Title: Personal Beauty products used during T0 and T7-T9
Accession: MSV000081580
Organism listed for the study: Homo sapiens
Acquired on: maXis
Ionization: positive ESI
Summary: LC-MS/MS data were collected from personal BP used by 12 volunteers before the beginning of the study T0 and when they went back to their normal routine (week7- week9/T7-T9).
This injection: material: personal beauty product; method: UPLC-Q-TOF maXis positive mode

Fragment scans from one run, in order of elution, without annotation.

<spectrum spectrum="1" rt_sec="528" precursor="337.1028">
<mz>337.1059 321.3197 319.2817 226.2208 199.0968 184.8992 156.9764 151.0971 132.1321 111.1134 109.1066</mz>
<i>100 21 71 35 5 37 43 53 48 46 42</i>
</spectrum>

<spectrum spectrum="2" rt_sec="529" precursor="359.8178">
<mz>353.8551 273.1106 247.8512 245.0674 212.9164 208.9235 205.8887 193.0894 190.9050 184.8857 163.0797 162.9045 158.9628 140.9041</mz>
<i>49 31 38 47 41 68 37 60 47 28 100 50 48 40</i>
</spectrum>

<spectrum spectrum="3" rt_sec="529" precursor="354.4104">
<mz>354.4129 352.3551 352.2565 339.3406 284.8143 277.7859 255.8709 226.9511 216.9226 188.0455 184.8938 115.9640</mz>
<i>100 53 18 30 43 32 35 48 43 28 47 31</i>
</spectrum>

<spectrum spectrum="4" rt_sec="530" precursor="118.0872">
<mz>118.0857 114.9600 79.9964 74.9385</mz>
<i>100 24 23 23</i>
</spectrum>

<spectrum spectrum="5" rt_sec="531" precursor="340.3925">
<mz>340.3937 338.7005 338.3420 337.8449 325.8691 322.8938 298.3172 284.1106 271.8018 266.9273 261.0006 171.1359 162.8972 143.0172</mz>
<i>100 3 3 5 4 5 5 8 7 4 6 6 4 1</i>
</spectrum>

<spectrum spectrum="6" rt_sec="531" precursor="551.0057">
<mz>548.5187 537.1525 528.9917 528.4797 527.9908 523.8149 398.2669 391.7398 361.9378 216.9211 194.0495 191.0647 157.1250 117.9572</mz>
<i>75 90 71 70 81 95 79 84 75 100 71 90 73 67</i>
</spectrum>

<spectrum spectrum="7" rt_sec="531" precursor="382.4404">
<mz>382.4385 360.8796 336.8517 308.8223 299.1969 272.8253 267.1937 249.0644 216.9241 190.9109 175.1302 162.9277 120.9906 96.9190</mz>
<i>100 14 14 13 14 15 6 15 11 13 24 14 10 18</i>
</spectrum>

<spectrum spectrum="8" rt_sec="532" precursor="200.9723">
<mz>200.9710 197.9908 183.0714 177.9566 171.9797 155.9722 125.9697</mz>
<i>58 40 18 100 39 50 42</i>
</spectrum>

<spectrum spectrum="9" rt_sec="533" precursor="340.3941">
<mz>340.3931 338.6969 338.3477 303.3098 301.1429 294.9209 294.8731 272.8188 264.0671 257.1736 208.0972 200.8514 151.0925 83.9616</mz>
<i>100 3 5 6 5 3 3 4 3 4 5 5 5 5</i>
</spectrum>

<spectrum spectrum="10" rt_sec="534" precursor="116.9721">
<mz>87.9984</mz>
<i>100</i>
</spectrum>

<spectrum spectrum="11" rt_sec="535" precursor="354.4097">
<mz>354.4085 315.2591 311.2620 286.8447 285.8086 241.1684 227.1341 226.9574 190.0959 183.2085 157.9221 127.1370 104.9952 99.1214</mz>
<i>100 22 21 21 21 23 22 20 26 19 25 19 29 25</i>
</spectrum>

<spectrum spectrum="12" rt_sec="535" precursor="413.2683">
<mz>411.4709 411.2973 411.2449 372.7431 367.1453 344.7641 310.1162 301.8919 284.8146 274.0975 268.1271 262.8957 245.9493 215.2554</mz>
<i>100 58 42 49 52 44 48 42 39 57 46 48 55 53</i>
</spectrum>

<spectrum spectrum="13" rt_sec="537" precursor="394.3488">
<mz>394.3445 378.3137 367.1873 355.2557 350.2302 350.1930 326.8244 323.2618 316.7540 308.9655 256.1099 226.9487 210.1300 158.9581</mz>
<i>100 11 16 10 8 8 10 13 10 8 10 10 8 9</i>
</spectrum>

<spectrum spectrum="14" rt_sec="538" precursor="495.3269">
<mz>495.3283 493.4427 450.4141 421.2749 406.7379 318.7986 242.8383 190.0246 188.9082 184.9102 184.8832 168.0370 158.9555 90.9790</mz>
<i>100 26 34 30 27 22 28 21 25 27 21 25 23 23</i>
</spectrum>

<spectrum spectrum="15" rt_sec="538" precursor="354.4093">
<mz>354.4084 313.1904 307.7958 302.8321 290.8754 287.8893 250.2201 226.9442 216.9327 213.1343 188.0457 184.9427 159.9697</mz>
<i>100 12 13 12 13 16 8 16 17 19 19 17 9</i>
</spectrum>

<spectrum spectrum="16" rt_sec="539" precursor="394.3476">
<mz>394.3443 377.3322 329.3737 329.2438 322.2552 236.1378 185.0130 171.9951 165.0125 149.0235 133.1006 125.0320 101.0645 91.9810</mz>
<i>100 17 22 17 27 26 15 15 16 16 19 16 15 17</i>
</spectrum>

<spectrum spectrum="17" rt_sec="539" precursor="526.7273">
<mz>486.3848 430.1840 388.8569 327.1909 320.8464 285.0092 245.9710 242.8537 209.9595 191.9092 190.9042 184.8913 166.0919 162.9098</mz>
<i>40 63 48 41 44 44 60 44 51 100 51 97 62 53</i>
</spectrum>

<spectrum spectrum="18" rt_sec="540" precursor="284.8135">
<mz>281.9031 280.9127 279.8993 261.8923 243.8741 243.2598 237.9958 233.8960 228.9021 218.9195 216.8859 194.8672 118.9698 115.9641</mz>
<i>100 79 81 81 73 79 63 65 68 55 72 55 60 51</i>
</spectrum>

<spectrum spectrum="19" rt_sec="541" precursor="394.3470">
<mz>394.3474 366.1822 328.2383 322.2487 256.9568 236.7371 228.8752 226.9538 215.0367 172.8802 162.9023 90.9923 90.9752 80.9453</mz>
<i>100 16 12 16 11 14 12 14 16 11 13 13 11 14</i>
</spectrum>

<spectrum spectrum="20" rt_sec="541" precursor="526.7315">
<mz>487.7407 434.7773 433.2863 381.3340 324.8041 312.8388 284.8079 271.2580 208.9152 191.8992 190.9018 157.0863 151.0411 95.0163</mz>
<i>41 50 50 50 40 41 46 52 42 46 100 55 52 50</i>
</spectrum>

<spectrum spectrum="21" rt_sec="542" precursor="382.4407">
<mz>382.4430 380.0204 361.8277 334.8112 247.9766 246.0332 201.0230 184.8858 175.9491</mz>
<i>100 8 13 14 13 8 9 13 12</i>
</spectrum>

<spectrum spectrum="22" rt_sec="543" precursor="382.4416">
<mz>382.4418 380.2958 376.8170 364.3128 361.0002 358.8956 323.3188 318.1635 245.1143 221.1075 216.9356 184.8897 121.0627 80.9488</mz>
<i>100 6 13 10 15 9 9 9 5 12 11 16 4 19</i>
</spectrum>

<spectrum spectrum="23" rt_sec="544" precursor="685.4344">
<mz>685.4343 682.5992 676.5308 667.4608 582.4525 525.6270 488.7728 487.3454 410.9988 346.8045 302.8251 284.8179 190.8998 161.0805</mz>
<i>100 29 30 29 32 28 28 30 33 29 30 43 29 33</i>
</spectrum>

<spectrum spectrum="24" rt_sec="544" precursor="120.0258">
<mz>118.0113 116.9834 114.9795 74.9335</mz>
<i>17 83 100 88</i>
</spectrum>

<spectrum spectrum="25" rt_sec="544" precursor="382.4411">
<mz>382.4433 380.8586 379.0993 358.8735 356.8052 352.8246 347.3271 339.1985 337.8451 329.8216 216.9242 194.9951 80.9489</mz>
<i>100 4 8 6 8 12 10 5 7 2 9 8 6</i>
</spectrum>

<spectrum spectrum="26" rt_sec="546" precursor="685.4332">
<mz>685.4318 608.3991 500.8943 493.8097 470.9196 403.7089 400.7465 312.9655 300.7947 218.0529 197.1162 190.9015 136.9841 90.9753</mz>
<i>100 17 10 10 9 10 11 9 9 10 11 17 9 9</i>
</spectrum>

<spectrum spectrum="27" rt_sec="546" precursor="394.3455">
<mz>394.3450 392.3304 351.3101 348.3244 333.7940 327.8244 323.2548 322.2477 223.8802 185.8876 158.9630 144.9805 120.0239 90.9867</mz>
<i>100 36 32 45 35 29 53 34 31 34 30 38 38 32</i>
</spectrum>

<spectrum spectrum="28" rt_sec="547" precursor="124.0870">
<mz>124.0870 124.0558 123.9642 123.0903</mz>
<i>100 3 7 11</i>
</spectrum>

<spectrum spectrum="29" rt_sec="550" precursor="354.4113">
<mz>354.4084 338.3493 313.0322 307.2556 302.8287 296.1237 296.0895 288.0817 286.8076 184.8860 156.9767 148.9764 111.0633 99.0620</mz>
<i>100 29 11 18 24 23 19 17 22 20 28 30 30 12</i>
</spectrum>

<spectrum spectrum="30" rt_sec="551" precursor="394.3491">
<mz>392.4365 387.2122 375.3113 373.8082 358.7413 349.8470 322.2549 282.8486 226.9774 226.9474 213.0415 158.9605 107.9656 90.9762</mz>
<i>59 85 65 71 75 81 65 72 61 100 62 59 59 78</i>
</spectrum>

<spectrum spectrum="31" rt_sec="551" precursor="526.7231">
<mz>524.4246 523.5963 470.6949 458.7896 444.7364 350.8070 228.8751 191.9202 191.2131 190.9005 184.8876 159.9622 133.0938 90.9752</mz>
<i>21 28 18 18 22 19 18 29 19 100 17 21 26 25</i>
</spectrum>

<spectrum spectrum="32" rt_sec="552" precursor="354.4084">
<mz>354.4101 339.2305 329.0414 308.8985 288.8543 255.8803 218.9163 184.8910 90.9789 89.0437</mz>
<i>100 27 33 18 10 19 20 20 31 21</i>
</spectrum>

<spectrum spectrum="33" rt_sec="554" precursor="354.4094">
<mz>354.4093 335.2114 308.0398 307.0671 284.8982 267.8242 265.9729 242.8629 190.9024 188.9053 182.8989 159.1384 151.0605 150.8944</mz>
<i>100 30 24 29 34 30 24 29 34 31 28 36 43 26</i>
</spectrum>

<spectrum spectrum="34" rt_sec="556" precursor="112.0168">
<mz>112.0143 110.1370 110.0182 109.0174 109.0029 101.0145 100.0100 97.0112 94.8613 88.0049</mz>
<i>42 13 20 28 39 42 27 27 50 100</i>
</spectrum>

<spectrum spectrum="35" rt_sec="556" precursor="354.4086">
<mz>354.4081 352.7868 351.8316 340.3560 310.8341 290.8279 287.9432 280.8194 242.8445 226.9543 226.2271 184.8859 147.1644 87.0442</mz>
<i>100 15 21 14 14 16 14 16 12 18 11 15 24 16</i>
</spectrum>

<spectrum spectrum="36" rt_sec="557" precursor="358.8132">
<mz>336.8149 333.8190 315.9934 311.2197 293.9688 290.1739 210.2649 208.9093 190.9080 169.1624 163.0798</mz>
<i>50 35 41 52 12 32 6 35 100 42 44</i>
</spectrum>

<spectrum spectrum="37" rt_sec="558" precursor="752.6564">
<mz>752.6607 750.6399 709.6891 699.0053 694.3668 687.4744 685.4422 662.0838 427.4134 369.3844 361.8164 141.1687 99.0798 85.0984</mz>
<i>100 46 42 47 53 59 52 52 43 61 42 55 55 48</i>
</spectrum>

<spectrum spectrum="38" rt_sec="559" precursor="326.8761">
<mz>325.3199 325.2411 306.9035 286.1042 279.8990 261.9358 261.8981 244.8995 238.8778 233.8916 190.0163 162.9047 158.9636 90.9762</mz>
<i>31 31 33 39 74 32 100 45 36 30 31 36 35 59</i>
</spectrum>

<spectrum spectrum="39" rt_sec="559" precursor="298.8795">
<mz>297.2394 259.8967 257.8943 253.8716 252.8745 240.1535 233.8977 230.1278 202.8990 200.8681 190.8997 184.8900 170.8680 90.9752</mz>
<i>100 62 45 55 39 57 45 57 55 41 37 47 47 58</i>
</spectrum>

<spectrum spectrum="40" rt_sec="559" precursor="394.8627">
<mz>393.3385 368.8000 346.2233 327.7411 242.8598 242.7855 226.9524 226.0088 209.1220 168.0369 158.9619 155.9620 149.1364 120.9883</mz>
<i>46 35 28 55 45 39 100 33 47 33 30 61 28 41</i>
</spectrum>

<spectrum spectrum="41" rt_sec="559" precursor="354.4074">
<mz>354.4087 309.8534 303.1226 288.7701 277.2097 226.9542 220.8680 216.9238 208.9122 190.8969 158.9604 156.9890 115.9662 90.9809</mz>
<i>100 27 18 17 25 18 22 20 16 17 22 21 24 18</i>
</spectrum>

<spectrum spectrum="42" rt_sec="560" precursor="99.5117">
<mz>97.0090 88.0052</mz>
<i>64 100</i>
</spectrum>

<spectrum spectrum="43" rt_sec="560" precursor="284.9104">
<mz>279.9080 271.1761 261.8936 251.9070 243.8928 238.8800 233.9040 230.8735 216.9211 215.8858 194.8645 128.9660 117.9809 97.0972</mz>
<i>47 59 48 53 66 54 45 42 100 41 52 51 56 46</i>
</spectrum>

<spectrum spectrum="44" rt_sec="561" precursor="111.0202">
<mz>111.0193 109.0258 106.0183 100.0123 97.0894 97.0619 97.0105 93.0443 88.0021 79.9930</mz>
<i>65 54 79 18 18 15 100 59 59 59</i>
</spectrum>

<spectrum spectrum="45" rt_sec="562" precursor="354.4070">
<mz>354.4075 352.7572 330.8838 285.8356 267.2100 251.9781 242.8508 226.9485 216.9241 190.9466 90.9791</mz>
<i>100 16 26 49 37 32 21 34 19 11 43</i>
</spectrum>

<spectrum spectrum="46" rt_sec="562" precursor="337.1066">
<mz>337.1046 319.2960 312.1571 297.1579 296.3394 295.1667 289.1828 278.8310 246.1115 190.8999 184.8907 125.0276</mz>
<i>100 39 24 27 34 34 29 23 44 57 28 32</i>
</spectrum>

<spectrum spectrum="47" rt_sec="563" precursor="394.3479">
<mz>394.3477 323.2540 322.2538 302.8219 297.0790 281.2062 251.1640 240.9246 237.1625 226.9537 223.1283 186.8809 158.9606 140.0726</mz>
<i>100 20 15 9 8 8 8 9 9 20 8 8 11 8</i>
</spectrum>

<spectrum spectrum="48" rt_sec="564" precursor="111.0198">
<mz>109.0192 107.8582 107.0092 106.0129 101.0126 100.0130 99.9504 99.8709 97.0080 95.9468 89.0008 88.0048 74.9352</mz>
<i>65 30 38 78 100 84 24 19 45 43 45 37 33</i>
</spectrum>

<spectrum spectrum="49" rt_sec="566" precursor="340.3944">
<mz>340.3925 338.3529 304.3042 261.9038 260.1629 254.0206 223.2588 215.0541 206.8943 203.0464 190.9028 185.8820 184.8859 132.9791</mz>
<i>100 4 3 3 6 4 5 3 7 6 5 4 7 7</i>
</spectrum>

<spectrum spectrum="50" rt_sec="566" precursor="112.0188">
<mz>109.0133 100.0120 98.0043</mz>
<i>81 100 64</i>
</spectrum>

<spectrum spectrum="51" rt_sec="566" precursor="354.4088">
<mz>354.4093 308.8431 295.1085 288.8345 282.8386 259.0674 242.8445 229.0496 226.9483 188.9027 184.9129 184.8881 174.0112 158.9605</mz>
<i>100 27 32 21 13 28 15 20 33 25 29 29 15 18</i>
</spectrum>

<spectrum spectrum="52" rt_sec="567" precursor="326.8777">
<mz>325.2767 302.9187 281.9167 279.9223 279.9030 270.9798 261.8911 233.8980 220.8682 158.9636 135.0458 123.9452 118.9677 90.9738</mz>
<i>54 43 41 46 40 45 100 46 39 50 40 39 51 43</i>
</spectrum>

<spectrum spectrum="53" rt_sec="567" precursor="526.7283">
<mz>487.7013 443.7268 426.7318 411.9064 359.9361 271.1238 192.9075 190.9016 179.1173 178.1130 158.9681 133.0938 117.0909 113.0414</mz>
<i>38 38 37 50 40 38 42 100 42 39 39 42 42 37</i>
</spectrum>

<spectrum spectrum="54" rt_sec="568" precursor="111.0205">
<mz>111.0230 109.0200 108.8703 106.0163 100.0123 98.0024 97.0083 96.0111 93.9613 88.0049</mz>
<i>100 59 20 56 48 41 52 39 22 42</i>
</spectrum>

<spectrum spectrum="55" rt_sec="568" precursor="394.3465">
<mz>394.3474 390.7296 377.3403 371.2673 354.3711 346.7828 336.2612 324.2565 322.2553 226.9519 167.0363 158.9654 147.0055 90.9734</mz>
<i>100 6 7 7 6 6 6 6 13 10 7 15 6 6</i>
</spectrum>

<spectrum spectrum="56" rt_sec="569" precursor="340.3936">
<mz>340.3940 338.3058 294.8460 252.8658 213.1433 205.0401 176.9979 167.1416 163.0725 124.0870</mz>
<i>100 4 3 6 5 7 5 8 7 6</i>
</spectrum>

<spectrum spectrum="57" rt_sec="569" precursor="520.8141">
<mz>518.3607 443.3127 392.9451 388.8614 385.7823 366.8181 290.8199 288.8275 243.1175 236.8750 226.9516 216.9242 190.9007 154.1033</mz>
<i>30 31 36 41 51 36 29 26 38 27 26 100 48 38</i>
</spectrum>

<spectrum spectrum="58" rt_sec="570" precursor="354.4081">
<mz>354.4125 343.3121 336.9109 333.8237 328.8841 317.1900 301.7096 297.2442 295.0820 286.8925 218.9221 217.1032 213.9977 164.9184</mz>
<i>100 21 12 18 22 20 15 12 15 16 23 20 20 22</i>
</spectrum>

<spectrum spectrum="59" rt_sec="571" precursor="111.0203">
<mz>111.0183 106.0143 100.0098 99.9347 99.8572 97.0072 74.9404</mz>
<i>63 75 79 74 34 70 100</i>
</spectrum>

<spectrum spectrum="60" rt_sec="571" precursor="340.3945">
<mz>340.3932 338.3351 338.2802 323.1871 316.1531 297.2849 252.8342 224.9555 210.8942 190.8974 162.9000 133.0871 107.9637 81.0491</mz>
<i>100 3 4 3 5 3 6 4 6 3 3 5 3 7</i>
</spectrum>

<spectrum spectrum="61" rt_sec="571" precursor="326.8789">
<mz>286.2158 285.9804 281.8936 262.8896 261.9203 261.8883 243.9180 238.8741 233.9043 232.9142 215.8832 190.9001 158.9661 90.9733</mz>
<i>50 34 64 49 48 42 44 47 48 40 36 37 100 45</i>
</spectrum>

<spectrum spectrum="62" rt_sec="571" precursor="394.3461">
<mz>394.3495 392.3425 332.8578 322.2557 304.2283 262.9057 226.9548 226.7623 224.8720 190.8993 168.0365 158.9595 126.0546 90.9754</mz>
<i>100 17 15 34 12 14 23 18 11 14 13 22 17 34</i>
</spectrum>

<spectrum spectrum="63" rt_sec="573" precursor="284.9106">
<mz>279.9034 276.2243 263.8910 261.8960 260.8912 238.8768 216.9253 212.8789 210.8765 204.9686 189.1623 154.1598 116.9725 90.9733</mz>
<i>100 34 31 35 29 34 31 29 29 33 34 38 31 30</i>
</spectrum>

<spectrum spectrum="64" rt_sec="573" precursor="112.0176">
<mz>109.0204 108.9531 106.0100 100.0160 98.0101 97.0103 91.0055</mz>
<i>100 17 11 40 30 29 44</i>
</spectrum>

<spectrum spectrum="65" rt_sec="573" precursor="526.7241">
<mz>485.3681 382.3238 358.8165 336.7858 321.8620 315.8098 305.1682 252.8749 208.8720 200.8540 190.9035 185.9009 184.8886 80.9460</mz>
<i>54 51 56 46 54 51 54 47 55 52 100 56 55 54</i>
</spectrum>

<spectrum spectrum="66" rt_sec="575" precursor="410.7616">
<mz>374.8142 365.4479 324.8144 317.8867 312.8911 312.3006 244.9398 243.9421 216.9250 214.9344 184.8837 182.9096 158.9679 80.9451</mz>
<i>73 79 54 60 77 54 79 70 52 77 67 50 100 86</i>
</spectrum>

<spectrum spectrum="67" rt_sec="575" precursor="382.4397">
<mz>382.4405 367.2593 363.3040 338.8172 328.3173 327.7736 293.3624 252.8716 225.7369 216.9214 190.9272 175.1300 174.9854 117.0907</mz>
<i>100 8 5 6 9 10 8 6 9 15 7 7 7 7</i>
</spectrum>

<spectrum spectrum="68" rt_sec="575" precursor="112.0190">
<mz>101.0085 100.9526 100.0080 98.0042 83.0604</mz>
<i>88 86 97 78 100</i>
</spectrum>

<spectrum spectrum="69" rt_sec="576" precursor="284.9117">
<mz>283.2766 279.9006 263.9861 262.8890 261.9165 261.8875 251.9115 243.8740 237.9804 217.9146 216.9209 185.1184 131.0057 80.9461</mz>
<i>57 54 46 54 43 100 56 55 69 52 52 54 80 64</i>
</spectrum>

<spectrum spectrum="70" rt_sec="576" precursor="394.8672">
<mz>393.3517 367.1907 322.2518 297.9256 262.9406 257.9677 257.1319 228.8780 226.9452 167.0334 158.9652 151.0092 134.0955 90.9751</mz>
<i>34 26 26 27 29 26 34 25 51 40 47 27 30 100</i>
</spectrum>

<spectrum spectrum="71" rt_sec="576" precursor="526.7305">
<mz>484.6893 388.8528 383.3217 342.7661 297.2363 249.9088 226.9508 220.9892 220.8651 218.9312 190.9017 184.8889 171.9560 124.0868</mz>
<i>47 58 53 62 48 44 100 45 54 80 51 64 44 49</i>
</spectrum>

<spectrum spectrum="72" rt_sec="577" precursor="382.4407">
<mz>382.4397 365.2926 340.3598 331.0609 308.8432 268.8633 220.1656 217.9530 184.8914 175.9678 135.0042 114.1368 90.9771 80.9470</mz>
<i>100 9 9 8 10 10 7 8 8 8 11 11 8 10</i>
</spectrum>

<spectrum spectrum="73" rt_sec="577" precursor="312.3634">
<mz>312.3636 291.8426 254.2362 254.1380 251.8013 242.8477 221.0100 204.9517 198.7803 162.9048 147.0994 142.9886 82.9410</mz>
<i>100 44 22 10 16 24 17 30 4 35 34 38 32</i>
</spectrum>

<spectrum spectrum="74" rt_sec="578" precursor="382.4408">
<mz>382.4420 380.4353 340.3596 334.8296 309.1470 296.1988 269.8289 242.9901 242.8475 203.0208 201.0513 184.9156 181.8922 174.0977</mz>
<i>100 8 7 9 6 11 6 4 7 6 9 7 3 10</i>
</spectrum>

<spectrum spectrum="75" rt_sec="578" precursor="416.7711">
<mz>415.2600 415.1806 357.1465 350.2672 345.8389 244.8467 190.9025 184.8859 182.8963 136.0711 135.0064 107.9779 82.9445 80.9507</mz>
<i>21 26 22 31 22 22 23 100 20 31 26 26 60 28</i>
</spectrum>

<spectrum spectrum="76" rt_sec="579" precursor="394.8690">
<mz>393.2243 337.1909 323.2616 322.2509 268.9707 253.1785 252.8306 226.9782 226.9514 176.9791 168.0421 160.9694 158.9655 90.9755</mz>
<i>57 40 45 46 52 56 79 38 100 49 54 28 51 58</i>
</spectrum>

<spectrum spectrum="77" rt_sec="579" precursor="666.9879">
<mz>659.9526 487.2401 452.7316 369.7934 362.9253 343.1417 284.8121 264.8460 243.1807 226.9489 214.1542 173.1599 168.0318 90.9771</mz>
<i>45 34 37 32 44 32 63 33 46 100 31 31 33 40</i>
</spectrum>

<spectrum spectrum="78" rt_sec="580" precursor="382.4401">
<mz>382.4398 378.4603 364.3203 343.2668 334.8127 317.1961 268.0683 262.8568 222.0336 216.9297 191.8981 174.9906 158.9579 80.9471</mz>
<i>100 6 9 5 7 8 8 7 11 8 9 6 9 5</i>
</spectrum>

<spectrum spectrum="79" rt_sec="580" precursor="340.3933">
<mz>340.3947 338.8063 203.0633 190.8970 165.0456 120.9839</mz>
<i>100 3 11 12 7 8</i>
</spectrum>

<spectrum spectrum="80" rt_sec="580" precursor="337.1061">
<mz>337.1035 319.2956 203.0633 184.8831 107.9676</mz>
<i>100 32 35 17 27</i>
</spectrum>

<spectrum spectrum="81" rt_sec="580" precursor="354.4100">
<mz>354.4071 352.2306 351.8389 304.8591 302.8112 299.0935 288.8614 284.8197 226.9539 216.9246 158.9655 110.0556 90.9740 80.9506</mz>
<i>100 24 42 23 46 23 52 40 46 41 39 42 44 31</i>
</spectrum>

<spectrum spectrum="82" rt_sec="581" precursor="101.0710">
<mz>101.0710 98.0082 80.2830</mz>
<i>100 28 22</i>
</spectrum>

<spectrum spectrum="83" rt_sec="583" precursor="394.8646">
<mz>379.3001 356.3843 347.7843 327.2304 268.9610 226.9521 224.1448 191.9009 185.8847 184.8918 181.9244 158.9620 91.9772 90.9733</mz>
<i>53 40 50 58 65 100 50 67 53 60 41 87 48 44</i>
</spectrum>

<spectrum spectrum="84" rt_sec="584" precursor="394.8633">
<mz>393.3472 383.7857 377.3248 372.2062 355.8221 337.1039 322.2505 313.9195 269.8358 226.9478 177.1064 168.0373 158.9621 90.9772</mz>
<i>31 36 41 30 33 31 36 32 40 100 30 35 64 46</i>
</spectrum>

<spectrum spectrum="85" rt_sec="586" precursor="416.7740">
<mz>391.8074 327.7852 325.2204 301.0882 300.7881 210.9145 207.8423 184.8917 181.9463 158.9583 154.0960 107.9616 82.9411 80.9471</mz>
<i>43 5 26 33 34 29 54 53 58 46 40 47 36 100</i>
</spectrum>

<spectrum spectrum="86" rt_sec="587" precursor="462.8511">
<mz>421.3568 414.7760 378.8437 295.0882 294.9466 269.8618 261.9200 250.8622 226.9501 182.8965 158.9639 151.0192 127.1510 90.9791</mz>
<i>52 41 58 36 55 44 41 46 100 58 82 51 62 48</i>
</spectrum>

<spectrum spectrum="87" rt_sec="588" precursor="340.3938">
<mz>340.3937 338.3491 338.2833 226.9542 224.8984 219.2137 216.9239 202.9443 190.9080 184.8913 123.9407 104.9911</mz>
<i>100 5 4 5 4 5 6 2 4 6 6 5</i>
</spectrum>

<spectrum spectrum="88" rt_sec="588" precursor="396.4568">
<mz>396.4563 394.4428 394.3461 373.8145 369.2164 354.3755 352.8465 284.2980 259.2274 226.9872 226.9515 181.0834 158.9627 90.9752</mz>
<i>100 41 55 23 21 32 30 22 28 24 40 29 26 34</i>
</spectrum>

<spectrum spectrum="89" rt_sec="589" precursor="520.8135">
<mz>479.4038 476.4745 409.7543 405.8322 360.1810 295.0435 226.9498 216.9197 215.0045 191.9064 190.9025 158.9669 90.9790 80.9452</mz>
<i>54 38 35 46 39 45 91 47 45 34 38 100 64 42</i>
</spectrum>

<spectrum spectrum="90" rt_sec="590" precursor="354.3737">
<mz>354.3738 311.1709 310.8271 303.8224 297.1133 289.8626 252.8719 242.2532 226.9519 225.0417 218.9461 218.9167 184.8968 80.9461</mz>
<i>100 33 24 19 9 18 12 24 24 6 20 18 31 56</i>
</spectrum>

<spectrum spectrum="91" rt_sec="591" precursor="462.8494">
<mz>395.0322 348.8068 328.9735 317.9049 294.9413 282.8174 254.8674 252.8719 227.9528 226.9506 158.9870 158.9658 127.1460 90.9772</mz>
<i>31 25 32 26 40 26 31 24 24 100 35 37 30 24</i>
</spectrum>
